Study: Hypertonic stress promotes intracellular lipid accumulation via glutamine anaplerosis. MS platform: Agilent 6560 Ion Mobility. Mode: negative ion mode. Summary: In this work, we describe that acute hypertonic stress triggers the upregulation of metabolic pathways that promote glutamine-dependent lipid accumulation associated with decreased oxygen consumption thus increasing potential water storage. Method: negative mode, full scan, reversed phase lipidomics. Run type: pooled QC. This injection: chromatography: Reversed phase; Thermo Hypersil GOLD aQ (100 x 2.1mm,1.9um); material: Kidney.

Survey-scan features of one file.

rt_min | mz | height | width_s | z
11.18 | 257.1027 | 1.0e4 | 6 | -
11.18 | 553.4461 | 1.0e4 | 8 | -
11.18 | 399.2744 | 1.0e4 | 9 | -
11.18 | 697.3810 | 1.0e4 | 7 | -
11.18 | 541.2785 | 1.0e4 | 6 | -
11.18 | 457.2792 | 9.9e3 | 8 | -
11.18 | 735.3823 | 9.7e3 | 6 | -
11.18 | 588.2945 | 9.6e3 | 6 | -
11.18 | 411.3468 | 9.3e3 | 8 | -
11.18 | 389.1815 | 8.9e3 | 6 | -
11.19 | 245.1027 | 2.6e4 | 10 | -
11.19 | 651.5556 | 2.3e4 | 11 | 1
11.19 | 231.0870 | 2.2e4 | 12 | -
11.19 | 155.0713 | 2.1e4 | 10 | -
11.19 | 737.6223 | 2.0e4 | 10 | -
11.19 | 623.5577 | 1.9e4 | 12 | -
11.19 | 841.5172 | 1.9e4 | 11 | -
11.19 | 871.5431 | 1.9e4 | 9 | -
11.19 | 753.6141 | 1.6e4 | 9 | -
11.19 | 779.6452 | 1.5e4 | 8 | -
11.19 | 545.2944 | 1.5e4 | 9 | -
11.19 | 705.3445 | 1.5e4 | 8 | -
11.19 | 187.0608 | 1.5e4 | 9 | -
11.19 | 461.2370 | 1.4e4 | 11 | -
11.19 | 491.2776 | 1.3e4 | 9 | -
11.19 | 677.6031 | 1.3e4 | 10 | -
11.19 | 355.2848 | 1.3e4 | 8 | -
11.19 | 313.2384 | 1.3e4 | 10 | -
11.19 | 767.5405 | 1.2e4 | 7 | -
11.19 | 523.5049 | 1.2e4 | 11 | -
11.19 | 561.3236 | 1.2e4 | 9 | -
11.19 | 549.2862 | 1.2e4 | 8 | -
11.19 | 517.2999 | 1.2e4 | 8 | -
11.19 | 287.1158 | 1.2e4 | 11 | -
11.19 | 573.2801 | 1.2e4 | 8 | -
11.19 | 317.1595 | 1.1e4 | 10 | -
11.19 | 471.2583 | 1.1e4 | 7 | -
11.19 | 563.2463 | 1.1e4 | 6 | -
11.19 | 429.2112 | 1.1e4 | 9 | -
11.19 | 907.7160 | 1.1e4 | 4 | -
11.19 | 661.5743 | 1.1e4 | 7 | -
11.19 | 459.2556 | 1.1e4 | 9 | -
11.19 | 327.2536 | 1.1e4 | 8 | -
11.19 | 627.3326 | 1.1e4 | 6 | -
11.19 | 707.3686 | 1.1e4 | 6 | -
11.19 | 610.3022 | 1.0e4 | 8 | -
11.19 | 783.6341 | 1.0e4 | 6 | -
11.19 | 563.5018 | 1.0e4 | 6 | -
11.19 | 763.3993 | 1.0e4 | 5 | -
11.19 | 467.3728 | 1.0e4 | 9 | -
11.19 | 483.3675 | 9.9e3 | 9 | -
11.19 | 565.4816 | 9.8e3 | 8 | -
11.19 | 779.4012 | 9.2e3 | 6 | -
11.21 | 679.5847 | 2.5e4 | 12 | 1
11.21 | 139.0069 | 2.4e4 | 13 | -
11.21 | 721.6241 | 2.4e4 | 11 | 1
11.21 | 144.9919 | 2.3e4 | 109 | -
11.21 | 637.5570 | 2.1e4 | 10 | -
11.21 | 749.6283 | 2.0e4 | 9 | 1
11.21 | 709.5926 | 1.9e4 | 11 | 1
11.21 | 665.5640 | 1.9e4 | 9 | -
11.21 | 649.5747 | 1.8e4 | 11 | -
11.21 | 707.6033 | 1.7e4 | 11 | -
11.21 | 665.6040 | 1.6e4 | 8 | -
11.21 | 723.6113 | 1.4e4 | 9 | -
11.21 | 387.2013 | 1.4e4 | 12 | -
11.21 | 694.5993 | 1.3e4 | 8 | -
11.21 | 176.9982 | 1.3e4 | 115 | -
11.21 | 539.4662 | 1.3e4 | 9 | -
11.21 | 720.6197 | 1.3e4 | 7 | -
11.21 | 667.5422 | 1.2e4 | 8 | -
11.21 | 705.6026 | 1.2e4 | 9 | -
11.21 | 511.4352 | 1.1e4 | 10 | -
11.21 | 259.1180 | 1.1e4 | 12 | -
11.21 | 667.5855 | 1.1e4 | 8 | -
11.21 | 589.3562 | 1.0e4 | 7 | -
11.21 | 429.2476 | 1.0e4 | 7 | -
11.23 | 918.5469 | 1.7e4 | 8 | 1
11.23 | 273.0979 | 1.2e4 | 11 | -
11.26 | 129.0188 | 1.6e4 | 5 | -
11.26 | 734.4783 | 1.5e4 | 7 | -
11.28 | 793.0472 | 9.0e3 | 65 | -
11.28 | 867.0545 | 8.6e3 | 65 | -
11.29 | 525.0238 | 1.0e4 | 66 | -
11.31 | 664.4190 | 1.1e4 | 7 | -
11.31 | 297.0046 | 8.3e3 | 6 | -
11.31 | 694.4306 | 8.2e3 | 6 | -
11.31 | 222.9987 | 7.9e3 | 13 | -
11.33 | 269.0012 | 1.3e4 | 65 | -
11.33 | 291.0054 | 1.3e4 | 65 | -
11.33 | 465.0175 | 1.3e4 | 66 | -
11.33 | 567.0245 | 1.0e4 | 65 | -
11.33 | 1449.0677 | 8.8e3 | 12 | -
11.33 | 162.9827 | 8.0e3 | 20 | -
11.34 | 194.9895 | 1.3e4 | 54 | -
11.34 | 242.9882 | 1.2e4 | 27 | -
11.34 | 264.9962 | 1.1e4 | 8 | -
11.34 | 677.0354 | 1.0e4 | 67 | -
11.34 | 282.9989 | 9.0e3 | 9 | -
11.34 | 220.9852 | 8.0e3 | 22 | -
11.34 | 228.9908 | 7.7e3 | 8 | -
11.36 | 813.5374 | 1.7e4 | 10 | 1
11.36 | 685.5284 | 1.7e4 | 9 | 1
11.36 | 345.0063 | 1.1e4 | 10 | -
11.36 | 1475.0740 | 1.1e4 | 13 | 1
11.36 | 607.0321 | 1.0e4 | 28 | -
11.36 | 619.0323 | 9.7e3 | 12 | -
11.36 | 375.0063 | 9.6e3 | 63 | -
11.36 | 273.0083 | 9.3e3 | 16 | -
11.36 | 315.0085 | 8.9e3 | 18 | -
11.36 | 252.9920 | 8.2e3 | 8 | -
11.38 | 867.5389 | 2.3e4 | 12 | -
11.38 | 280.9989 | 1.5e4 | 16 | -
11.38 | 351.0068 | 1.4e4 | 65 | -
11.38 | 259.0013 | 1.3e4 | 52 | -
11.38 | 487.0196 | 1.2e4 | 66 | -
11.38 | 226.9965 | 1.2e4 | 28 | -
11.38 | 421.0127 | 1.1e4 | 10 | -
11.38 | 241.0082 | 1.0e4 | 23 | -
11.38 | 209.0030 | 1.0e4 | 28 | -
11.38 | 503.0209 | 1.0e4 | 65 | -
11.38 | 585.0283 | 9.5e3 | 66 | -
11.38 | 343.0064 | 9.3e3 | 50 | -
11.38 | 871.0543 | 8.9e3 | 61 | -
11.38 | 180.9908 | 8.9e3 | 39 | -
11.38 | 255.0040 | 8.3e3 | 9 | -
11.38 | 293.0001 | 8.0e3 | 12 | -
11.38 | 218.9881 | 8.0e3 | 7 | -
11.38 | 244.9848 | 8.0e3 | 6 | -
11.39 | 660.4604 | 2.0e4 | 19 | 1
11.39 | 373.0102 | 1.3e4 | 65 | -
11.39 | 254.9875 | 1.1e4 | 9 | -
11.39 | 515.0220 | 1.1e4 | 65 | -
11.39 | 806.5028 | 1.1e4 | 19 | -
11.39 | 313.0056 | 1.1e4 | 11 | -
11.39 | 257.0033 | 9.7e3 | 47 | -
11.39 | 387.0156 | 9.5e3 | 17 | -
11.39 | 713.0391 | 8.8e3 | 64 | -
11.39 | 457.0188 | 8.7e3 | 17 | -
11.41 | 204.9908 | 1.4e4 | 52 | -
11.41 | 323.0085 | 1.3e4 | 64 | -
11.41 | 413.0128 | 1.2e4 | 66 | -
11.41 | 469.0196 | 1.2e4 | 66 | -
11.41 | 449.0156 | 1.1e4 | 58 | -
11.41 | 230.9877 | 1.1e4 | 45 | -
11.41 | 499.0190 | 1.1e4 | 61 | -
11.41 | 481.0166 | 1.1e4 | 65 | -
11.41 | 321.0089 | 1.1e4 | 11 | -
11.41 | 231.0033 | 1.1e4 | 40 | -
11.41 | 609.0311 | 1.0e4 | 67 | -
11.41 | 377.0094 | 1.0e4 | 62 | -
11.41 | 475.0190 | 1.0e4 | 64 | -
11.41 | 224.9984 | 9.8e3 | 47 | -
11.41 | 263.0045 | 9.8e3 | 13 | -
11.41 | 425.0135 | 9.2e3 | 46 | -
11.43 | 264.9914 | 1.2e4 | 51 | -
11.43 | 483.0184 | 1.2e4 | 65 | -
11.43 | 493.0213 | 1.1e4 | 65 | -
11.43 | 559.0271 | 1.1e4 | 69 | -
11.43 | 485.0180 | 1.0e4 | 65 | -
11.43 | 276.9995 | 1.0e4 | 17 | -
11.43 | 397.0124 | 1.0e4 | 49 | -
11.43 | 284.9986 | 1.0e4 | 13 | -
11.44 | 816.5024 | 1.7e4 | 19 | 1
11.44 | 437.0177 | 1.2e4 | 43 | -
11.44 | 467.0160 | 1.2e4 | 65 | -
11.44 | 757.5031 | 1.1e4 | 8 | -
11.44 | 537.0228 | 1.1e4 | 67 | -
11.44 | 417.0104 | 1.1e4 | 14 | -
11.44 | 723.0407 | 9.9e3 | 66 | -
11.44 | 765.5108 | 8.5e3 | 13 | -
11.46 | 540.4643 | 2.6e4 | 7 | 1
11.46 | 688.4890 | 2.2e4 | 11 | 1
11.46 | 804.5207 | 1.1e4 | 11 | -
11.46 | 711.0398 | 1.1e4 | 61 | -
11.46 | 353.0073 | 1.0e4 | 32 | -
11.46 | 615.0313 | 1.0e4 | 65 | -
11.46 | 479.0200 | 1.0e4 | 65 | -
11.46 | 335.0035 | 1.0e4 | 61 | -
11.46 | 419.0147 | 9.9e3 | 62 | -
11.46 | 773.0459 | 9.7e3 | 37 | -
11.46 | 729.0421 | 9.4e3 | 66 | -
11.46 | 241.0042 | 9.4e3 | 7 | -
11.46 | 343.0024 | 9.0e3 | 9 | -
11.48 | 286.9985 | 1.2e4 | 11 | -
11.48 | 381.0073 | 1.2e4 | 63 | -
11.48 | 925.5065 | 1.1e4 | 7 | -
11.48 | 305.0049 | 1.1e4 | 12 | -
11.48 | 411.0125 | 9.9e3 | 22 | -
11.48 | 439.0143 | 9.8e3 | 65 | -
11.48 | 735.0439 | 9.6e3 | 67 | -
11.48 | 547.5094 | 8.1e3 | 6 | -
11.49 | 1478.0473 | 1.2e4 | 12 | 1
11.49 | 513.0218 | 1.2e4 | 66 | -
11.49 | 242.9919 | 1.2e4 | 9 | -
11.49 | 637.0329 | 1.0e4 | 66 | -
11.49 | 825.0498 | 8.9e3 | 69 | -
11.49 | 260.9991 | 8.3e3 | 13 | -
11.51 | 1587.0506 | 1.3e4 | 7 | 1
11.51 | 489.0192 | 1.0e4 | 64 | -
11.51 | 329.0051 | 1.0e4 | 60 | -
11.51 | 335.0069 | 9.6e3 | 12 | -
11.51 | 881.0553 | 8.1e3 | 63 | -
11.51 | 229.1441 | 7.9e3 | 26 | -
11.53 | 1504.0592 | 1.6e4 | 17 | 1
11.53 | 423.0112 | 1.2e4 | 64 | -
11.53 | 192.9908 | 1.1e4 | 49 | -
11.53 | 683.0379 | 1.0e4 | 67 | -
11.53 | 771.0456 | 9.6e3 | 68 | -
11.53 | 327.0054 | 9.3e3 | 7 | -
11.53 | 783.0464 | 8.5e3 | 66 | -
11.53 | 862.5604 | 7.9e3 | 4 | -
11.54 | 367.0083 | 1.1e4 | 66 | -
11.54 | 675.0369 | 1.1e4 | 67 | -
11.54 | 325.0024 | 1.1e4 | 25 | -
11.54 | 709.0387 | 1.0e4 | 65 | -
11.54 | 715.5109 | 9.7e3 | 17 | -
11.54 | 507.0222 | 9.6e3 | 67 | -
11.54 | 315.0045 | 9.2e3 | 22 | -
11.54 | 267.0006 | 9.1e3 | 25 | -
11.56 | 1613.0638 | 1.9e4 | 10 | 1
11.56 | 319.0028 | 1.4e4 | 65 | -
11.56 | 911.5539 | 1.1e4 | 25 | -
11.56 | 573.0280 | 1.0e4 | 66 | -
11.56 | 337.0067 | 9.8e3 | 23 | -
11.56 | 459.0177 | 9.6e3 | 52 | -
11.56 | 837.0516 | 9.3e3 | 66 | -
11.56 | 791.5203 | 8.7e3 | 27 | -
11.56 | 913.0585 | 7.9e3 | 59 | -
11.56 | 218.9882 | 7.9e3 | 11 | -
11.58 | 664.4196 | 1.8e4 | 10 | 1
11.58 | 694.4320 | 1.5e4 | 9 | -
11.58 | 473.0159 | 1.2e4 | 53 | -
11.58 | 447.0183 | 1.2e4 | 66 | -
11.58 | 399.0120 | 1.1e4 | 39 | -
11.58 | 359.0052 | 1.0e4 | 50 | -
11.58 | 605.0302 | 1.0e4 | 67 | -
11.58 | 721.0416 | 9.7e3 | 52 | -
11.58 | 693.4707 | 9.1e3 | 5 | -
11.58 | 267.0055 | 8.4e3 | 11 | -
11.58 | 887.0543 | 8.1e3 | 60 | 2
11.59 | 951.5211 | 2.2e4 | 10 | 1
11.59 | 611.0312 | 1.2e4 | 63 | -
11.59 | 557.0266 | 1.0e4 | 66 | -
11.59 | 543.0257 | 1.0e4 | 66 | -
11.59 | 805.0472 | 1.0e4 | 65 | -
11.59 | 603.0307 | 9.8e3 | 65 | -
11.59 | 761.0448 | 9.5e3 | 67 | -
11.59 | 703.0397 | 9.2e3 | 67 | -
11.59 | 228.9908 | 8.9e3 | 10 | -
11.59 | 1144.9261 | 8.2e3 | 62 | -
11.59 | 243.0044 | 8.1e3 | 9 | -
11.59 | 877.0551 | 8.1e3 | 43 | -
11.61 | 339.3271 | 2.2e4 | 7 | -
11.61 | 547.0247 | 1.2e4 | 66 | -
11.61 | 509.0224 | 1.2e4 | 65 | -
11.61 | 304.9990 | 1.1e4 | 9 | -
11.61 | 299.0016 | 1.1e4 | 52 | -
11.61 | 625.0325 | 1.1e4 | 65 | -
11.61 | 725.0414 | 1.1e4 | 66 | -
11.61 | 561.0270 | 1.1e4 | 68 | -
11.61 | 461.0173 | 1.0e4 | 62 | -
11.61 | 639.0340 | 1.0e4 | 65 | -
11.61 | 653.0363 | 1.0e4 | 67 | -
11.61 | 621.0331 | 9.9e3 | 66 | -
11.61 | 539.0242 | 9.9e3 | 65 | -
11.61 | 695.0362 | 9.8e3 | 64 | -
11.61 | 733.0424 | 9.5e3 | 66 | -
11.61 | 681.0364 | 9.5e3 | 66 | -
11.61 | 521.0223 | 9.5e3 | 64 | -
11.61 | 717.0416 | 9.2e3 | 65 | -
11.61 | 813.0497 | 8.7e3 | 64 | -
11.61 | 809.0473 | 8.5e3 | 67 | -
11.61 | 305.0195 | 8.4e3 | 9 | -
11.61 | 853.5678 | 8.2e3 | 7 | -
11.61 | 271.1910 | 8.1e3 | 45 | -
11.61 | 252.9954 | 8.0e3 | 20 | -
11.63 | 445.0155 | 1.1e4 | 66 | -
11.63 | 549.0231 | 1.1e4 | 65 | -
11.63 | 691.0371 | 1.1e4 | 66 | -
11.63 | 565.0260 | 1.1e4 | 65 | -
11.63 | 519.0229 | 1.1e4 | 66 | -
11.63 | 463.0166 | 1.1e4 | 67 | -
11.63 | 389.0095 | 1.1e4 | 64 | -
11.63 | 673.0374 | 1.0e4 | 66 | -
11.63 | 517.0208 | 1.0e4 | 62 | -
11.63 | 553.0260 | 1.0e4 | 64 | -
11.63 | 715.0405 | 9.9e3 | 67 | -
11.63 | 679.5842 | 9.6e3 | 26 | -
11.63 | 631.0301 | 9.1e3 | 69 | -
11.63 | 685.0396 | 9.0e3 | 64 | -
11.63 | 875.0543 | 8.3e3 | 69 | -
11.63 | 851.0518 | 8.2e3 | 37 | -
11.63 | 252.9907 | 7.7e3 | 12 | -
11.64 | 835.5632 | 2.5e4 | 4 | -
11.64 | 331.0017 | 1.3e4 | 65 | -
11.64 | 433.0130 | 1.3e4 | 50 | -
11.64 | 349.0061 | 1.1e4 | 61 | -
11.64 | 595.0274 | 1.1e4 | 64 | -
11.64 | 451.0157 | 1.1e4 | 63 | -
11.64 | 313.0062 | 1.1e4 | 30 | -
11.64 | 535.0238 | 1.0e4 | 65 | -
11.64 | 693.0371 | 1.0e4 | 56 | -
11.64 | 453.0158 | 1.0e4 | 34 | -
11.64 | 555.0253 | 9.9e3 | 64 | -
11.64 | 873.0536 | 9.4e3 | 62 | -
11.64 | 833.0516 | 8.9e3 | 67 | -
11.64 | 821.0503 | 8.6e3 | 65 | -
11.64 | 223.0010 | 8.2e3 | 16 | -
11.64 | 690.4349 | 8.1e3 | 4 | -
11.66 | 726.5305 | 1.7e4 | 7 | -
11.66 | 307.0037 | 1.2e4 | 63 | -
11.66 | 563.0249 | 1.1e4 | 66 | -
11.66 | 395.0110 | 1.1e4 | 64 | -
11.66 | 495.0200 | 1.1e4 | 67 | -
11.66 | 491.0195 | 1.1e4 | 66 | -
11.66 | 263.0027 | 1.0e4 | 24 | -
11.66 | 801.0480 | 1.0e4 | 29 | -
11.66 | 745.0421 | 9.4e3 | 69 | -
11.66 | 266.9878 | 8.6e3 | 11 | -
11.66 | 841.0511 | 8.5e3 | 68 | -
11.66 | 337.0281 | 7.8e3 | 16 | -
11.66 | 905.0566 | 7.8e3 | 62 | -
11.68 | 714.5064 | 2.0e4 | 27 | -
11.68 | 621.5778 | 1.4e4 | 41 | -
11.68 | 705.0397 | 1.0e4 | 67 | -
11.68 | 403.0107 | 9.8e3 | 9 | -
11.68 | 617.0310 | 9.4e3 | 66 | -
11.68 | 663.0339 | 9.4e3 | 68 | -
11.68 | 900.5756 | 9.0e3 | 6 | -
11.68 | 897.0559 | 8.9e3 | 69 | -
11.69 | 431.0121 | 1.2e4 | 67 | -
11.69 | 435.0142 | 1.1e4 | 65 | -
11.69 | 867.5404 | 1.1e4 | 26 | -
11.69 | 751.0434 | 1.0e4 | 60 | -
11.69 | 657.0358 | 1.0e4 | 66 | -
11.69 | 753.0443 | 1.0e4 | 61 | -
11.69 | 599.0289 | 9.4e3 | 68 | -
11.69 | 766.5184 | 8.5e3 | 6 | -
11.69 | 815.0494 | 8.3e3 | 69 | -
11.71 | 619.5666 | 2.2e4 | 30 | 1
11.71 | 623.5625 | 1.8e4 | 48 | 1
11.71 | 286.9984 | 1.3e4 | 32 | -
11.71 | 689.0390 | 1.1e4 | 65 | -
11.71 | 1449.0240 | 9.9e3 | 5 | 1
11.71 | 635.0335 | 9.9e3 | 66 | -
11.71 | 751.5229 | 8.9e3 | 5 | -
11.71 | 891.0571 | 8.0e3 | 51 | -
11.71 | 292.9987 | 7.9e3 | 21 | -
11.72 | 1492.0136 | 2.2e4 | 7 | 1
11.72 | 391.0068 | 1.2e4 | 48 | -
11.72 | 455.0159 | 1.2e4 | 65 | -
11.72 | 707.0394 | 1.0e4 | 65 | -
11.72 | 739.0437 | 9.6e3 | 63 | -
11.72 | 847.0529 | 9.1e3 | 52 | -
11.72 | 925.0596 | 7.9e3 | 60 | -
11.74 | 551.5295 | 1.3e4 | 39 | -
11.74 | 721.5459 | 1.3e4 | 5 | -
11.74 | 383.0110 | 1.3e4 | 65 | -
11.74 | 627.0307 | 1.1e4 | 68 | -
11.74 | 836.5382 | 1.1e4 | 14 | -
11.74 | 1501.0507 | 1.1e4 | 13 | 1
11.74 | 661.0351 | 1.1e4 | 66 | -
11.74 | 633.0330 | 1.1e4 | 67 | -
11.74 | 629.0321 | 1.0e4 | 44 | -
11.74 | 643.0345 | 1.0e4 | 67 | -
11.74 | 701.0399 | 9.7e3 | 67 | -
11.74 | 409.0116 | 9.4e3 | 63 | -
11.74 | 929.0588 | 7.9e3 | 61 | -
11.74 | 899.0558 | 7.9e3 | 62 | -
11.74 | 214.9952 | 7.8e3 | 14 | -
11.76 | 563.4692 | 1.8e4 | 7 | -
11.76 | 893.5544 | 1.7e4 | 10 | 1
11.76 | 505.0194 | 1.2e4 | 64 | -
11.76 | 317.0037 | 1.1e4 | 62 | -
11.76 | 641.0344 | 1.1e4 | 66 | -
11.76 | 523.0217 | 1.0e4 | 54 | -
11.76 | 593.0295 | 1.0e4 | 66 | -
11.76 | 533.0234 | 1.0e4 | 65 | -
11.76 | 757.0445 | 1.0e4 | 68 | -
11.76 | 669.0361 | 1.0e4 | 67 | -
11.76 | 719.0410 | 9.9e3 | 65 | -
11.76 | 807.0485 | 9.8e3 | 67 | -
11.76 | 787.0469 | 9.5e3 | 65 | -
11.76 | 667.0369 | 9.3e3 | 65 | -
11.76 | 803.0486 | 9.2e3 | 63 | -
11.76 | 767.0456 | 8.8e3 | 68 | -
11.77 | 792.5323 | 1.4e4 | 18 | -
11.77 | 289.0070 | 1.1e4 | 62 | -
11.77 | 471.0164 | 1.1e4 | 67 | -
11.77 | 365.0106 | 1.1e4 | 63 | -
11.77 | 379.0093 | 1.1e4 | 65 | -
11.77 | 575.0279 | 1.1e4 | 65 | -
11.77 | 429.0158 | 1.1e4 | 64 | -
11.77 | 581.0256 | 1.1e4 | 66 | -
11.77 | 361.0088 | 1.0e4 | 65 | -
11.77 | 527.0238 | 1.0e4 | 66 | -
11.77 | 297.0014 | 1.0e4 | 57 | -
11.77 | 749.0433 | 1.0e4 | 44 | -
11.77 | 441.0124 | 1.0e4 | 63 | -
